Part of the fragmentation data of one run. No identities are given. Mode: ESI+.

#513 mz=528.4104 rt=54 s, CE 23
78.494 100
250.239 97
115.427 88
190.938 85
75.788 84
218.172 82
129.480 82

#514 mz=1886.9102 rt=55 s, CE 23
279.583 100
1232.183 98
1034.781 85
277.299 82
246.966 79
411.153 72

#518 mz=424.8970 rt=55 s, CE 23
262.058 100
184.075 93
53.997 89
79.054 89
245.995 84
168.813 83

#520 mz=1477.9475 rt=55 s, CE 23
202.066 100
168.135 76
567.678 75
916.281 74
630.997 73
190.908 73
613.695 71
295.735 69
425.083 69
705.923 67
160.835 64

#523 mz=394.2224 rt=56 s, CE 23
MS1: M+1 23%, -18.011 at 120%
58.004 100
292.920 97
386.874 96
57.972 88
82.099 88

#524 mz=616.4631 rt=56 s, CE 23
202.089 100
353.764 52
369.155 51
93.044 49
84.973 47
315.333 45
276.177 43

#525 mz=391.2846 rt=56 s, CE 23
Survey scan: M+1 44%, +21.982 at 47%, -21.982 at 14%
202.066 100
282.996 72
202.088 68
121.024 67
171.824 66

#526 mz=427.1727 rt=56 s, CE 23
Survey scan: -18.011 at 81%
427.173 100
98.044 19
214.880 18
124.894 18
284.103 18
85.121 17

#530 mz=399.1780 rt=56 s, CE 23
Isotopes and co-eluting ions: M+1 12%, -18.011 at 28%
399.177 100
311.964 3
52.949 3
396.198 3
86.025 3

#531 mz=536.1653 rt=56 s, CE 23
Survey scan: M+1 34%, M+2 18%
299.062 100
415.036 82
281.052 45
503.110 43
188.205 41
514.916 38
319.298 36
149.045 35
60.046 34

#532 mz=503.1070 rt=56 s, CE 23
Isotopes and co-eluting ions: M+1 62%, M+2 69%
415.037 100
299.061 70
167.055 43
281.051 29
142.884 27
243.227 26
133.852 24

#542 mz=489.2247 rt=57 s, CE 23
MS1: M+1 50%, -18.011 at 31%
489.225 100
83.097 7
173.931 7
249.069 7
277.033 6
230.127 6
247.239 6
316.806 6
234.894 6
463.039 6
460.999 6
476.089 6

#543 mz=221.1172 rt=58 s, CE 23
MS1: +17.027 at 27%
221.117 100
90.977 34
174.995 7
71.057 7

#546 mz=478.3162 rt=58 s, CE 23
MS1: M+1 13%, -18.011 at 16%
157.457 100
52.589 95
81.362 92
52.345 86
78.730 83
446.488 83
86.144 81
111.250 80
129.914 79
93.360 79
67.580 79
126.885 79
211.582 78
68.637 71

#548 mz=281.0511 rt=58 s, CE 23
281.053 100
188.879 61
171.215 58
131.112 49

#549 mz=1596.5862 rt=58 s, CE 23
659.962 100

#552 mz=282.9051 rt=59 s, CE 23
202.066 100
102.089 49
278.880 48
69.992 47
156.961 47

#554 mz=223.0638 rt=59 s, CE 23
223.064 100
71.922 12
177.072 12
209.011 11

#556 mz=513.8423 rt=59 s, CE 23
202.089 100
55.386 52
54.601 51
203.071 51
192.425 49
418.478 46

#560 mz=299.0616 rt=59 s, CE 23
299.061 100
181.225 61
82.876 51
71.900 46

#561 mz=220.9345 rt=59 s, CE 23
203.085 100
90.977 84
69.089 22
89.085 20
67.084 19

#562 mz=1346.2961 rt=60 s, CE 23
506.257 100
188.223 97
867.003 91
192.915 87
144.975 87
454.233 84
587.748 82
526.537 81
701.979 78
251.751 78

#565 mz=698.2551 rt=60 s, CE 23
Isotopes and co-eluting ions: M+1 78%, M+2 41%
295.103 100
369.123 69
494.363 59
236.231 48
239.095 47
585.710 47
494.027 44
568.633 44
163.059 42
168.077 38

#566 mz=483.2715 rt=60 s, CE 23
448.189 100
250.715 99
287.843 99
259.157 95
82.022 90

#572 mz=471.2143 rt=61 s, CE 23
471.214 100
164.920 19
460.410 18
331.671 18
413.059 18
235.006 17
168.080 17
190.799 17
96.065 15

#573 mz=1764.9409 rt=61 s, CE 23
202.089 100
233.685 63
423.352 62
992.804 53
1096.485 52
1761.321 51
158.723 51
408.124 51
496.175 50
434.791 50
197.540 46

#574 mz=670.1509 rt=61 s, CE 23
237.744 100
529.438 95
180.183 91
391.846 90
254.782 84
326.354 84
338.242 81

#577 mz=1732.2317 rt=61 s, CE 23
1606.709 100
291.012 95
187.218 90
170.845 82
174.096 80
156.492 79
259.792 75

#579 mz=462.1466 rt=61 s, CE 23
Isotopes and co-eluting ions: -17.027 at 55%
177.066 100
415.904 97
292.758 96
94.029 93
173.148 90

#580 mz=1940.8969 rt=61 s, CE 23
427.424 100
217.927 90
167.481 89
205.419 85
254.097 83

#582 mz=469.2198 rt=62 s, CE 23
469.219 100
166.188 42
287.157 35
351.894 34
289.086 32

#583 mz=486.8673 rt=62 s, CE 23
351.700 100
352.369 96
222.055 92
104.882 86

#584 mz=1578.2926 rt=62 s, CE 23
844.422 100
225.240 98
1325.409 94
253.145 93
164.581 91
433.306 88
1384.016 87
292.547 87
555.489 82
167.772 81
749.284 80
156.702 79
356.002 79
727.969 78
376.161 76
335.589 71

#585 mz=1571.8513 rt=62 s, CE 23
408.740 100
545.385 96
846.145 96
314.531 91
679.690 91
1076.170 87
618.773 85
212.167 83
186.666 81
496.759 81
192.946 80

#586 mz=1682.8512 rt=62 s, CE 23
619.593 100
466.132 92
478.254 91
1306.303 90
594.473 87
1480.321 86
180.710 81
334.764 78
236.379 75
256.266 74
301.368 71

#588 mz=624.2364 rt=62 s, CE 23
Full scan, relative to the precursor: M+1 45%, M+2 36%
295.103 100
391.301 73
279.300 72
149.840 72
552.382 70
240.975 69
342.874 68
357.399 66
245.057 66
256.278 65
114.840 65
525.025 63
308.705 61

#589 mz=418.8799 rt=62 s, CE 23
202.065 100
350.892 89
167.149 61
370.184 58
162.863 56
349.084 53
350.180 52
341.758 51

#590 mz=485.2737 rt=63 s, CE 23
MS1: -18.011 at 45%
296.859 100
446.685 90
372.149 87
322.749 80

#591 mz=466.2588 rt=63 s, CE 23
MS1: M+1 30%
294.732 100
260.295 95
375.893 95
149.906 92

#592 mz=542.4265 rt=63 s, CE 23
105.104 100
491.957 96
230.227 92
222.137 88
182.899 84
147.087 83

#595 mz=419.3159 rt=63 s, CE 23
202.066 100
126.268 63
53.699 60
51.759 59
300.553 58
185.773 57
129.247 55
202.358 55
105.772 55
55.932 54
199.211 54
101.212 53

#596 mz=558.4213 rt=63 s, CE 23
133.105 100
60.836 98
195.225 98
166.422 94
114.210 93
66.215 91
117.301 91
100.744 90
63.868 87
127.746 85

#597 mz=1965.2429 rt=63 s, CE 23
475.260 100
1955.101 84
304.369 84
1020.986 83
1468.057 80
230.784 76
1158.249 72
382.512 72

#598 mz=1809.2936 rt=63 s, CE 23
202.089 100
915.966 72
247.180 58
1399.725 55
510.847 53
255.568 51
304.100 50
266.039 46

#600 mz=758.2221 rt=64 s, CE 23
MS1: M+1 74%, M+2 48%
299.062 100
429.089 59
503.107 53
355.070 42
359.029 34
415.037 31
281.051 23
239.095 15
341.019 13
225.044 12
221.085 12
295.104 11
167.056 9
149.045 8
202.066 7
484.119 4
586.213 4
515.488 4
117.854 4

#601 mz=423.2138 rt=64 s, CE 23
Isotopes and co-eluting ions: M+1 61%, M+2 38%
423.214 100
158.753 11
225.271 8
76.425 7
182.656 7
64.534 7
95.122 7
286.605 7
228.558 7

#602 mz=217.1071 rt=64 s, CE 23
217.109 100
155.070 39
165.873 18
96.983 17

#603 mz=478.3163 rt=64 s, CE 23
203.085 100
344.491 25
240.701 22
74.868 21
95.169 21
71.399 20
157.611 20
210.792 19
80.769 19
102.374 18
396.066 18
175.418 18
127.732 17
107.350 17
107.465 16

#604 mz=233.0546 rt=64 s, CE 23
233.055 100
56.024 16
91.962 12

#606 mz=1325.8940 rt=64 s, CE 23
202.066 100
145.004 43
872.637 43
494.026 40
245.004 40

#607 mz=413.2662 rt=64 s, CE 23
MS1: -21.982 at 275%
413.267 100
144.983 20
338.702 20
145.172 18

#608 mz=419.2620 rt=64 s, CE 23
186.398 100
72.557 93
117.243 92
78.482 91
99.400 89
89.412 87
122.086 87
236.286 87
55.110 87
200.519 84
120.506 77
154.602 76

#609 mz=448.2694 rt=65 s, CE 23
420.798 100
57.517 94
62.136 91
73.131 88
167.544 84
175.725 83
307.248 78

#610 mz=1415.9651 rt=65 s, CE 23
202.089 100
533.407 53
914.128 52
557.149 50
1295.676 50
1408.762 48
369.117 48
183.915 44

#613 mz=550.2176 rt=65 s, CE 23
160.657 100
173.287 89
71.995 84
72.115 83
74.434 74
83.801 74
67.454 68
70.600 67

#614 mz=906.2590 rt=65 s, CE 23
429.088 100
355.070 67
712.100 52
440.392 48
807.766 48
674.471 48
601.398 43
594.063 41
160.059 41

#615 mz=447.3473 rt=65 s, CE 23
413.236 100
310.204 100
145.063 95
85.908 89
445.400 87
91.018 85
114.970 83
205.787 80

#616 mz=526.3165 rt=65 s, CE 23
509.098 100
405.713 92
59.018 91
97.884 90
118.899 87
248.203 86
160.083 81

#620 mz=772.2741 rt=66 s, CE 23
295.102 100
366.958 88
698.538 87
173.153 81
303.253 76
185.089 76
225.953 75
286.871 73

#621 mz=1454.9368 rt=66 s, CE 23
168.965 100
816.370 91
174.688 85
177.731 85
371.690 80

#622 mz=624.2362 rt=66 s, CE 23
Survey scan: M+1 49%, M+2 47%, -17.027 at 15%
422.069 100
379.781 70
288.785 66
98.119 64

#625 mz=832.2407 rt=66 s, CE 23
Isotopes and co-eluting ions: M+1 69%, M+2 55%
355.070 100
299.062 32
429.088 19
239.095 19
415.038 14
221.086 12
359.029 11
281.051 11
381.723 8
503.108 8
553.913 7
173.999 7

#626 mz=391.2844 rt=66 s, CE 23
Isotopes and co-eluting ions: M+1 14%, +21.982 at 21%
303.984 100
191.917 93
306.303 91
105.121 87
64.083 85
119.857 85
126.119 79

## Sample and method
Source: Homo sapiens
Acquired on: Thermo Orbitrap Exploris 240
Study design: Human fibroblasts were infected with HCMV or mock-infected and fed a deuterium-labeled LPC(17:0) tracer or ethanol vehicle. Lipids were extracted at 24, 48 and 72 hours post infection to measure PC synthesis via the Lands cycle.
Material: cultured fibroblast cells
Treatment: mock infection
Strain: HFF-hTERT fibroblasts
Time: 72 hours post infection
Sample: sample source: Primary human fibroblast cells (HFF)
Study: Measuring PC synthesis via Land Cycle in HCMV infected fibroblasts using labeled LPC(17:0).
